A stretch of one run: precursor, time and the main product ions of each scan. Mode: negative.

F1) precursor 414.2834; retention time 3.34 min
strong (>30%): 92.9272 98.0163 134.0463 142.9752 144.9697 146.8725 150.8825 235.2018 281.2123 298.1206

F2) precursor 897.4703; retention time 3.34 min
strong (>30%): 92.9299 474.9663 650.4780 779.4343

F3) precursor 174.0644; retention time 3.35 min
strong (>30%): 157.0421 158.0492

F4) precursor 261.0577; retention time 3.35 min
strong (>30%): 74.0230 74.0278 97.0367 144.8700 180.0673

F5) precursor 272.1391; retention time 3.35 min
strong (>30%): 42.0006 91.0513 94.9195 114.0540

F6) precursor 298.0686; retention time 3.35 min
strong (>30%): 59.0137 92.9245 110.0575 152.0741 154.0437 154.0542 154.0612

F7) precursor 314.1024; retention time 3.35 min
strong (>30%): 227.0695
medium (5-30%): 198.0673 226.0733 259.9180 314.1016

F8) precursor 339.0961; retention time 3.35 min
strong (>30%): 59.0158 144.8683 173.0623 198.0673 227.0546

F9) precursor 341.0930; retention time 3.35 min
strong (>30%): 92.9327 146.8623

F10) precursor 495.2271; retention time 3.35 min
strong (>30%): 170.0220 260.1310 407.2182 451.1987 451.2166

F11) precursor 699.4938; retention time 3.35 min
strong (>30%): 417.2317 417.2431 435.2369 699.4867
medium (5-30%): 144.8716 163.0861 281.2406 281.2501 451.1867

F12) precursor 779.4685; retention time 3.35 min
strong (>30%): 673.4885 760.5013 779.4580
medium (5-30%): 391.2273 409.2310 674.4808 674.5027 761.5284
weak (<5%): 419.2518

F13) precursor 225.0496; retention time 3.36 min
strong (>30%): 45.9952 92.9286 107.0490 119.0583 134.0545 134.0626 180.9395

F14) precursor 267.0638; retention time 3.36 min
strong (>30%): 74.0242 92.9313 153.1034
medium (5-30%): 41.9997 43.0000 84.0799 96.9633 135.0357 146.8708 148.0464 148.8648 185.0833 197.0837 197.0955 205.0592 223.0622

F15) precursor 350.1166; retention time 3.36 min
strong (>30%): 42.0006 91.0486 92.9259 97.0422 99.0247 111.0917 153.0999 154.0978 158.0580 197.0896 229.1322

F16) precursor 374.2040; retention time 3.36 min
strong (>30%): 130.0886 136.0352 140.9795 158.0598 163.0305

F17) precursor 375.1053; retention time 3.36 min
strong (>30%): 59.0158

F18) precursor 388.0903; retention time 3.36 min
strong (>30%): 74.0254 94.9236 134.0480 229.1322

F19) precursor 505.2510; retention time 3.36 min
strong (>30%): 255.2319

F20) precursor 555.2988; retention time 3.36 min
strong (>30%): 193.9754 493.3152 505.2490 505.2996

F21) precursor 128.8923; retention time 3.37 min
strong (>30%): 128.8909

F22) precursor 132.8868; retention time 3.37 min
strong (>30%): 78.9563 97.9356 132.8904

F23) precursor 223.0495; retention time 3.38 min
strong (>30%): 113.0357

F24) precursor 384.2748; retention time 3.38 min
strong (>30%): 74.0229 87.9724 92.9326 134.0495 141.1045 144.9679 153.1032 263.0692 366.2689

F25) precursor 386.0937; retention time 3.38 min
strong (>30%): 94.9208 114.0494 130.0837 142.9717 272.1323

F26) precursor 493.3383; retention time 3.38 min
strong (>30%): 195.9764 305.9714 375.1071 493.3334

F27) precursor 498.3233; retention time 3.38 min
strong (>30%): 70.9403 72.9401 87.9737 89.9684 123.9508 140.9743 142.9784 144.9679 193.9791 195.9725 197.9662 199.9720 248.9804 264.7882 299.9696 301.9709 302.9728 303.9716 303.9863 352.9834 353.9820 354.9741 356.9677 409.9729 411.9726 462.9650 464.9717

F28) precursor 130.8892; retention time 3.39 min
strong (>30%): 130.8895

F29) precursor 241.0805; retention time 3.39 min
strong (>30%): 74.0229 98.0037 98.0121 128.0373 165.9914

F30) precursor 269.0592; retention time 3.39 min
strong (>30%): 92.9285 94.9249
medium (5-30%): 41.9996 74.0217 84.0090 122.9563 148.8630 153.0998 155.0323

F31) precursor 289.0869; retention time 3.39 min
strong (>30%): 42.9981 73.0265 74.0254 80.0463 82.0310 92.9285 94.9181 96.9259 116.0479 123.0561 167.0794 203.0759 203.0899 245.0869

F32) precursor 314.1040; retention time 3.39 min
strong (>30%): 92.9312 121.0288 179.0805 218.0600 227.0756 252.0986 253.0835 268.0864 296.0836

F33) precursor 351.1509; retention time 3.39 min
strong (>30%): 182.0486 247.0596 265.0673

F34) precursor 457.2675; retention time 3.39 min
strong (>30%): 143.0491 157.0948 271.0856 413.2228

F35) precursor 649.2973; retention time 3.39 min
strong (>30%): 152.9938 520.2375 619.2638 631.2661

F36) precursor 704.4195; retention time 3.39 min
strong (>30%): 262.7800 320.7253 322.7315 617.3596 617.3945 617.4259 628.5082 649.2849 661.3781 686.3630

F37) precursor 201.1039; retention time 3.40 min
strong (>30%): 58.0311

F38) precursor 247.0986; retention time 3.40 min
strong (>30%): 74.0254 116.0494 142.0676 203.0839
medium (5-30%): 42.0015 58.0333 59.0158 72.0476 75.0237 75.0285 76.0287 76.0336 98.0246 99.0288 100.0283 116.0358 117.0552 118.0591 129.0585 130.0677 144.0760 156.0785 157.0754 159.0912 181.0773 183.0891 201.1003 205.0892

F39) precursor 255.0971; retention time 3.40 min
strong (>30%): 46.9964 74.0266 116.0449 117.0476 139.0855 171.0752 198.9521 203.0879

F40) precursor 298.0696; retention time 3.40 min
strong (>30%): 58.0279 59.0115 92.9272 110.0588 124.0416 125.0247 152.0723 154.0506 236.0515

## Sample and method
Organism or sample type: Homo sapiens
Mass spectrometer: ABI Sciex 6600 TripleTOF
Sample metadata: genotype: wild type; strain: PLC/PRF/5 (PLC) hepatocellular carcinoma cell line; material: Cultured cells; chromatography: HILIC; ACQUITY UPLC BEH Amide (100 x 2.1mm,1.7um)
Data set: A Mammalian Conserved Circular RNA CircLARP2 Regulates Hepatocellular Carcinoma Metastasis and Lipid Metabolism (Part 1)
